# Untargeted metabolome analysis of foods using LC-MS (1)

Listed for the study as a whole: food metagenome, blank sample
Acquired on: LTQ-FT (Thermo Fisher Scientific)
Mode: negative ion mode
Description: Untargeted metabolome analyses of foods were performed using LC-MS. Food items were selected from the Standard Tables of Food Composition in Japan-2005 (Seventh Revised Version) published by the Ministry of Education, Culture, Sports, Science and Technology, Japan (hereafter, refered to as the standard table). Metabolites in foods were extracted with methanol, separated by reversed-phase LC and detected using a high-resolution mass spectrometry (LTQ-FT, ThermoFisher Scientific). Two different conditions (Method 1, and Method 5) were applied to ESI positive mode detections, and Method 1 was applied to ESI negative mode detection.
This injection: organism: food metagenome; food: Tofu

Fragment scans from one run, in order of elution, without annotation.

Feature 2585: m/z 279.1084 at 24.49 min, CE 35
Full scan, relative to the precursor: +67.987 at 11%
> 25 %: m/z 88.894, 101.033, 113.024, 118.937, 143.024, 178.944, 233.080, 234.988
5–25 %: m/z 86.874, 116.854, 130.973, 148.824, 161.131, 163.914, 173.098, 191.020, 196.863, 199.186, 218.186, 219.169, 235.833, 242.979, 244.998, 261.011, 261.941

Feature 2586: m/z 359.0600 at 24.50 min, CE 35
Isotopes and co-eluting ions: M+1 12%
> 25 %: m/z 152.988, 190.987, 341.165
5–25 %: m/z 125.034, 146.966, 194.982, 196.001, 208.845, 312.986, 315.244
≤ 5 %: m/z 167.059

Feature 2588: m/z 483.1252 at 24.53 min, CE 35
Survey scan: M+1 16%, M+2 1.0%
> 25 %: m/z 303.163, 304.104
5–25 %: m/z 241.010, 242.060, 260.107, 285.009, 286.029, 466.159

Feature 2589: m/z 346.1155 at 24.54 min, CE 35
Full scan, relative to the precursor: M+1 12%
> 25 %: m/z 214.086, 257.096, 259.083, 300.088, 302.204
5–25 %: m/z 124.069, 202.934, 230.981, 274.238, 303.165, 328.111
≤ 5 %: m/z 188.809, 210.996, 284.113, 331.286

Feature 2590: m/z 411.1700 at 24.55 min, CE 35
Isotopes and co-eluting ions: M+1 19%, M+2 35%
> 25 %: m/z 287.272, 295.259, 305.244, 339.251, 349.238, 367.341, 393.232
5–25 %: m/z 221.193, 248.958, 261.219, 265.119, 275.217, 277.183, 303.375, 313.105, 321.245, 365.197, 375.242
≤ 5 %: m/z 161.031, 267.224, 309.115, 331.342

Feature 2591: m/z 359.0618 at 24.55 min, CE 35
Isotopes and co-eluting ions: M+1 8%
> 25 %: m/z 191.081, 315.161, 341.047
5–25 %: m/z 147.087, 152.964, 197.118, 229.276, 313.166, 325.188, 340.171
≤ 5 %: m/z 150.953, 167.038, 172.838, 286.883

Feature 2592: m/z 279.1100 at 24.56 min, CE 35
> 25 %: m/z 112.971, 115.955, 118.946, 126.995, 130.959, 143.007, 160.893, 178.935, 217.059, 232.940, 235.044, 261.078
5–25 %: m/z 117.065, 124.920, 149.197, 187.115, 189.138, 191.868, 193.109, 204.881, 220.813, 231.104, 236.106, 258.918, 262.017
≤ 5 %: m/z 164.178

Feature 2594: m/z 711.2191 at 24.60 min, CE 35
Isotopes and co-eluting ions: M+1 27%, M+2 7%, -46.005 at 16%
> 25 %: m/z 665.239, 667.030, 668.360, 694.155
5–25 %: m/z 415.004, 674.961, 692.608

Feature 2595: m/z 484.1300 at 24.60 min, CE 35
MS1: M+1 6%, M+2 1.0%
> 25 %: m/z 241.075, 242.145, 303.096, 304.161
5–25 %: m/z 187.136, 259.112, 260.105, 285.000, 286.099, 466.218

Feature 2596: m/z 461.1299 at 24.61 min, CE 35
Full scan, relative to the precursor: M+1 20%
> 25 %: m/z 417.245
5–25 %: m/z 160.856, 284.983, 443.206

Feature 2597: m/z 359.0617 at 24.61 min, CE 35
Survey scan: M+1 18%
> 25 %: m/z 190.979, 341.157
5–25 %: m/z 128.921, 147.035, 153.018, 172.956, 315.281, 322.956
≤ 5 %: m/z 110.901, 267.158, 329.207

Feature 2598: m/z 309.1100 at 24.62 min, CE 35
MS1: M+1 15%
> 25 %: m/z 128.015, 291.099
5–25 %: m/z 145.920, 180.039, 263.260
≤ 5 %: m/z 264.958

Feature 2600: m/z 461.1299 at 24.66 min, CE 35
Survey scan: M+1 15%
> 25 %: m/z 417.171
5–25 %: m/z 285.149, 443.227

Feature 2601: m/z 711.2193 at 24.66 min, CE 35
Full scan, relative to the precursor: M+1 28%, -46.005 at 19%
> 25 %: m/z 595.426, 628.458, 665.170, 666.494
5–25 %: m/z 362.225, 391.750, 593.199, 613.112, 615.181, 619.212, 637.372, 692.826, 697.049
≤ 5 %: m/z 363.127

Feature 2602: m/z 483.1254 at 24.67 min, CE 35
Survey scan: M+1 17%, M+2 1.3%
> 25 %: m/z 241.038, 303.070, 304.195
5–25 %: m/z 242.131, 260.132, 285.087, 286.154, 465.378, 466.242
≤ 5 %: m/z 259.183

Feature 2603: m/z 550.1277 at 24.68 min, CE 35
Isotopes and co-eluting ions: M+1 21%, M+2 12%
> 25 %: m/z 355.322, 387.128, 421.114, 484.305, 516.086, 532.156
5–25 %: m/z 268.210, 286.150, 351.705, 466.330, 472.134, 473.891, 498.251, 503.313, 504.228, 514.165, 531.228, 540.347
≤ 5 %: m/z 403.301, 422.216, 541.586

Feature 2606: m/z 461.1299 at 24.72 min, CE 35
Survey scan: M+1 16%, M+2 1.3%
> 25 %: m/z 417.196
5–25 %: m/z 285.135, 443.142
≤ 5 %: m/z 161.021

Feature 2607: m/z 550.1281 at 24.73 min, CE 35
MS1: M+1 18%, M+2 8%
> 25 %: m/z 355.224, 387.287, 421.133, 466.322, 484.302, 516.314, 532.111
5–25 %: m/z 268.125, 286.220, 318.083, 352.200, 395.070, 422.194, 440.334, 472.312, 498.299, 503.246, 504.388, 514.245, 515.712, 531.335, 533.166, 540.509
≤ 5 %: m/z 196.836, 300.138, 302.212, 334.202

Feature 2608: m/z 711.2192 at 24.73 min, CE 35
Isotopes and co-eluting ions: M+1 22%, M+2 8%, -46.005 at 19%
> 25 %: m/z 665.243
5–25 %: m/z 386.008, 540.242, 558.698, 597.518, 623.390, 627.954, 664.064, 691.169, 701.381
≤ 5 %: m/z 634.360, 656.567, 685.790

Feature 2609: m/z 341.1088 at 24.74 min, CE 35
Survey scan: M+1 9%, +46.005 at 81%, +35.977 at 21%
> 25 %: m/z 178.926
5–25 %: m/z 113.006, 118.982, 142.997, 161.084, 294.925, 296.854, 323.196

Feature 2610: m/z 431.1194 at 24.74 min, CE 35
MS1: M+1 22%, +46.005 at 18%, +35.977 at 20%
> 25 %: m/z 137.013
5–25 %: m/z 178.975, 293.163, 299.134, 341.339, 385.116, 386.995, 412.732
≤ 5 %: m/z 190.965, 268.941, 311.177, 312.711, 413.686

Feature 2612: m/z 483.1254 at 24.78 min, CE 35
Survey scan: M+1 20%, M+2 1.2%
> 25 %: m/z 241.154, 303.099
5–25 %: m/z 259.189, 285.115
≤ 5 %: m/z 197.133, 465.098

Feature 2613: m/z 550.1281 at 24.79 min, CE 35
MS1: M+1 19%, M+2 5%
> 25 %: m/z 355.198, 387.234, 421.180, 466.311, 484.336, 516.200, 531.443, 532.195
5–25 %: m/z 268.031, 286.183, 337.217, 352.220, 369.177, 422.305, 440.223, 461.235, 472.288, 498.270, 503.189, 514.124, 540.422
≤ 5 %: m/z 334.104, 395.272, 435.250, 504.253, 533.208

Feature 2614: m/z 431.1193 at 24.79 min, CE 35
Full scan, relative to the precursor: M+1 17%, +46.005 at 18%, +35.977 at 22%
> 25 %: m/z 137.005
5–25 %: m/z 148.922, 178.931, 293.211, 299.211, 341.027, 385.228, 387.220, 413.317

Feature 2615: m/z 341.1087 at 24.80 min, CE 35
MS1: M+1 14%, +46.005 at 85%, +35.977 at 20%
> 25 %: m/z 118.876, 142.977, 179.076
5–25 %: m/z 112.867, 130.912, 160.939, 201.027, 247.276, 255.179, 269.286, 294.987, 298.081, 322.924

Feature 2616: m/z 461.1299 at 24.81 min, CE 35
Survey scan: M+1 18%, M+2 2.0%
> 25 %: m/z 417.188, 418.265
5–25 %: m/z 161.052, 286.157, 443.267, 444.248
≤ 5 %: m/z 285.101

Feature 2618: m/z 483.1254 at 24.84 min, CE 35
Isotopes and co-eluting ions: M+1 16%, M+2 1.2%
> 25 %: m/z 241.066, 303.091
5–25 %: m/z 259.140, 285.092, 465.242

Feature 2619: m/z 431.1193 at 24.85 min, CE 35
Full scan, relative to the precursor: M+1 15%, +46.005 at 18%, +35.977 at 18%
> 25 %: m/z 136.972
5–25 %: m/z 179.140, 299.243, 311.054, 341.336, 385.058, 412.838
≤ 5 %: m/z 251.054

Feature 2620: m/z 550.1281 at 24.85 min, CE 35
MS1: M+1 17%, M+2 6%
> 25 %: m/z 355.163, 387.128, 421.066, 484.218, 516.143, 532.174
5–25 %: m/z 268.078, 286.138, 337.196, 356.249, 388.162, 422.166, 436.279, 440.334, 466.382, 467.211, 472.216, 485.266, 498.175, 505.191, 515.032, 517.166, 533.285
≤ 5 %: m/z 266.035, 395.270, 423.435, 461.174, 506.281

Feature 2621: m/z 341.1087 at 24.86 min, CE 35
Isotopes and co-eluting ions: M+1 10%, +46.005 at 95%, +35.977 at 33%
> 25 %: m/z 118.889, 130.910, 149.132, 179.009, 234.972, 267.142, 279.089, 322.931
5–25 %: m/z 143.002, 250.890, 296.924
